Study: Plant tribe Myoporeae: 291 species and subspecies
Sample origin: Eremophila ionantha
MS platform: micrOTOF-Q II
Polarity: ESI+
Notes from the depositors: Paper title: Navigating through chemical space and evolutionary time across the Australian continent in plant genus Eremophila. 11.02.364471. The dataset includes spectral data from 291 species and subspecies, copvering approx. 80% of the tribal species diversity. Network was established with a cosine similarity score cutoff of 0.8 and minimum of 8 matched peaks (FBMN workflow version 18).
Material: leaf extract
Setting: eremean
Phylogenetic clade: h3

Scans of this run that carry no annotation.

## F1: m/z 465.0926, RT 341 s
strong (>30%): 303.0508
medium (5-30%): 85.0280 304.0560 145.0500
weak (<5%): 127.0379 305.0450 97.0287 69.0338 81.0330 91.0370 99.0464

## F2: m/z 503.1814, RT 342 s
strong (>30%): 137.0585 311.1283 175.0755
medium (5-30%): 323.1215 161.0597 279.1013 177.0532 312.1305 85.0282 251.1083 291.1016 324.1475 138.0623 280.1028 187.0747 149.0529 105.0794 252.1039 295.1296 175.1621 163.0630
weak (<5%): 341.1171

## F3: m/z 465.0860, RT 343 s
strong (>30%): 303.0497
medium (5-30%): 304.0528 85.0284 127.0397
weak (<5%): 145.0522 305.0512 97.0308 91.0386 99.0454 109.0261 81.0356 69.0326

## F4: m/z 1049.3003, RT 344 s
strong (>30%): 163.0396 363.1074 183.0657
medium (5-30%): 345.0993 364.1116 164.0405 507.1464 327.0892 165.0532 325.0929 525.1562 184.0698
weak (<5%): 181.0507 346.0969 526.1636 508.1454 489.1479 147.0471 119.0530 670.2195 148.0405 471.1221

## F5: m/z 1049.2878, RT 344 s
strong (>30%): 163.0393 363.1075 183.0650
medium (5-30%): 345.0959 165.0553 364.1081 164.0411 327.0894 507.1468 525.1562
weak (<5%): 184.0661 181.0468 325.0860 184.0954 346.1122 147.0447 489.1477 508.1469 669.2095 851.2812 851.2250 490.1519

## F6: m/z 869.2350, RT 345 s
strong (>30%): 163.0379
medium (5-30%): 327.0849 165.0542 345.0944 325.0792 164.0440 183.0602 852.2243 851.2285 507.1280 489.1388 869.2283 309.0862 508.2945 471.1199 508.1373 653.2643
weak (<5%): 273.1001 834.2438

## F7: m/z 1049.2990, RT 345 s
strong (>30%): 163.0392 363.1067 183.0656
medium (5-30%): 345.0994 507.1460 165.0537 327.0875 164.0424 364.1097 489.1402 181.0490
weak (<5%): 325.0891 525.1762 346.0989 525.2424 184.0685 309.0932 147.0428 365.1251 509.1553 328.0963 869.3441

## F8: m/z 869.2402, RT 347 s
strong (>30%): 163.0392
medium (5-30%): 345.1019 869.2480 327.0867 309.0904 489.1621 851.2433 164.0418 291.0869 165.0571
weak (<5%): 310.1201 471.1308 507.1635 692.2166 363.1047 328.0983 490.1478 669.1575

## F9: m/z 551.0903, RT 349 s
strong (>30%): 303.0519 304.0538
medium (5-30%): 163.0402 305.0513 183.0581 85.0296 309.0050 165.0547 303.1949 133.0829 551.0881 193.0115

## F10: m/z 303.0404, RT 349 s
strong (>30%): 257.0452 153.0170 165.0214 233.1499

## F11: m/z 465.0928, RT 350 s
strong (>30%): 303.0498
medium (5-30%): 304.0521 85.0281 127.0395
weak (<5%): 145.0479 97.0298 305.0537 69.0333 91.0406 99.0435 81.0348 87.0435

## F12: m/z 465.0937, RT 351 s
strong (>30%): 303.0506
medium (5-30%): 304.0533 85.0282
weak (<5%): 145.0499 127.0395 97.0277 305.0562 69.0334 99.0430 87.0424 109.0288
